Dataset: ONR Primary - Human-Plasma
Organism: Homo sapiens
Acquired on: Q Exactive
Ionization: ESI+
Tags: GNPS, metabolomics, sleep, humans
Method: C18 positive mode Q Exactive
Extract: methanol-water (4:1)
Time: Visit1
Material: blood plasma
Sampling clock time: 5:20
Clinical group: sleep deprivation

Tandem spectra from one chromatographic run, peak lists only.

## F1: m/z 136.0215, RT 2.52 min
136.0216, 100; 121.0882, 8; 91.0543, 5; 107.0494, 4; 81.0700, 4; 109.0649, 3
117.9587, 3; 79.0543, 3; 90.9478, 2

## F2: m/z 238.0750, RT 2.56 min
215.0596, 100; 233.0697, 39; 201.9188, 8; 108.9678, 8

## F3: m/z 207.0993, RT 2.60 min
84.9598, 100; 207.0989, 99; 143.9968, 32; 102.9702, 25; 149.0601, 11; 120.0808, 10
176.9792, 7; 102.9471, 6; 125.9864, 6; 59.9123, 5

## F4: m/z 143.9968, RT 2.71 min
84.9597, 100; 122.0191, 83; 120.0235, 56; 97.0075, 26; 102.9702, 26; 120.9809, 12
71.9520, 5; 121.9664, 5

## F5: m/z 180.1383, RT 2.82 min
180.1382, 100; 56.9653, 42; 116.0019, 20; 116.9722, 18; 97.9914, 17; 134.0123, 16
139.9880, 6; 156.9701, 6; 123.0679, 3; 113.9636, 3; 148.9618, 3; 161.0962, 2
119.0854, 2; 121.0649, 2

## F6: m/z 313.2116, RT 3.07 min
69.0450, 100; 313.2119, 41; 281.1862, 37; 248.9001, 9

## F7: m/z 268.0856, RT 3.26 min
245.0693, 100; 263.0804, 50; 227.0586, 40; 227.0217, 7; 66.9376, 5

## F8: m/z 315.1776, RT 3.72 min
315.1772, 100; 69.0338, 3; 174.9636, 2; 115.8739, 2; 135.8986, 2; 55.0548, 2
58.0652, 2; 64.0045, 1

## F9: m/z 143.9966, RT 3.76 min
122.0191, 100; 84.9597, 76; 120.0235, 46; 102.9702, 23; 97.0074, 22; 120.9808, 8
121.9659, 6; 78.9973, 5

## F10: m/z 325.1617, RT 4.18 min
325.1618, 100; 138.1281, 3; 228.1052, 3; 124.1120, 3; 193.1248, 2; 170.0915, 2

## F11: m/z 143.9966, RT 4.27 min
122.0192, 100; 84.9597, 69; 120.0235, 38; 79.0180, 33; 88.0231, 30; 97.0076, 23
102.9702, 14; 121.9658, 11; 56.9651, 7; 120.9806, 7; 60.9579, 5

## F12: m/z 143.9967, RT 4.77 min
122.0191, 100; 121.9661, 59; 84.9598, 57; 79.0180, 49; 88.0232, 38; 120.0236, 31
97.0075, 16; 102.9703, 14; 62.9294, 13; 120.9810, 7; 56.9653, 7; 103.9554, 6
60.9580, 6; 120.9650, 5

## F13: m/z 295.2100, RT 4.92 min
295.2098, 100; 83.0216, 23; 235.1774, 20; 264.2064, 9; 182.8662, 4; 213.1417, 4
57.0702, 4

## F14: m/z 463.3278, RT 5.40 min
408.3844, 100; 118.9686, 81

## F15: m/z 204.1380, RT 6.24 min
113.9636, 100; 204.1381, 71; 131.9741, 57; 154.9903, 9; 72.9374, 7

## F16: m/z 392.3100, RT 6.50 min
392.3131, 100; 311.1879, 12; 345.1943, 7; 225.1862, 7; 286.7790, 7; 62.8938, 6

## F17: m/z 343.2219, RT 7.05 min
343.2226, 100; 112.0996, 44; 302.0193, 26; 70.0655, 7; 300.0218, 5; 169.8940, 4
97.0159, 3

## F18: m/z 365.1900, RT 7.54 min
301.1453, 100; 319.1564, 86; 299.1295, 24; 281.1198, 23; 279.1036, 17; 283.1337, 12
302.1489, 9; 297.1140, 6; 347.2921, 5; 337.1658, 4; 72.9371, 3; 100.8695, 3
320.1570, 3; 235.2044, 3

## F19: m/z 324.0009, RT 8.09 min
264.9879, 100; 239.0082, 22; 212.9693, 20; 324.0002, 18; 198.9536, 17; 196.9978, 9
238.0014, 7; 251.9809, 7; 181.9512, 6; 281.9908, 6; 282.9972, 6; 112.9296, 6
107.0578, 6; 213.9721, 5

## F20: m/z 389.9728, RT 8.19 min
291.9731, 100; 132.0030, 89; 301.9925, 65; 345.9842, 64; 273.9624, 45; 279.0035, 44
389.9737, 43; 146.0186, 42; 321.9828, 28; 253.0249, 15; 262.0001, 12; 149.8992, 11
204.9409, 10; 264.9613, 9

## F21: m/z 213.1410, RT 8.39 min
149.9403, 100; 131.9298, 34; 213.1415, 22; 90.9031, 10; 145.0427, 8; 148.9434, 7
167.9507, 7; 195.1310, 6; 172.9574, 5; 129.0478, 3

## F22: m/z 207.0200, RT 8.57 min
115.9639, 100; 133.9744, 38; 184.0012, 12; 165.9912, 8; 80.9478, 7; 116.9716, 5
156.9903, 5; 113.9635, 4

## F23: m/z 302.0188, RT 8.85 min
112.0995, 100; 70.0655, 23; 302.0210, 11; 255.1125, 11; 72.9372, 10; 116.9507, 10
90.9475, 10; 130.9665, 7; 117.9579, 6; 64.0717, 6; 125.9610, 6; 71.9296, 5

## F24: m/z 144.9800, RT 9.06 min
121.9661, 100; 62.9294, 21; 103.9554, 11; 144.9821, 3; 120.9648, 3

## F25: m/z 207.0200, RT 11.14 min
115.9640, 100; 133.9745, 38; 184.0016, 10; 116.9716, 6; 165.9906, 5

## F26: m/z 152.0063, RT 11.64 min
88.0042, 100; 97.0095, 65; 111.0203, 21; 100.0144, 20; 115.9640, 19; 133.9745, 17
89.0019, 15; 98.0073, 12; 109.0196, 3; 138.9795, 3

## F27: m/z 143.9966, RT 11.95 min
79.0180, 100; 121.9660, 74; 88.0231, 70; 84.9597, 59; 122.0191, 49; 120.9648, 35
102.9702, 15; 56.9652, 13; 70.0128, 12; 62.9294, 12; 120.0234, 12; 97.0075, 9
60.9580, 8; 120.9800, 8

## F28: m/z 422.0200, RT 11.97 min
393.9987, 100; 375.9882, 56; 351.9860, 15; 317.9447, 15; 289.9872, 9; 223.9284, 9
333.9732, 8; 394.9954, 8

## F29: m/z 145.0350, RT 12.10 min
122.0191, 100; 121.9660, 60; 62.9294, 13; 97.0075, 11; 84.9597, 9; 103.9553, 6
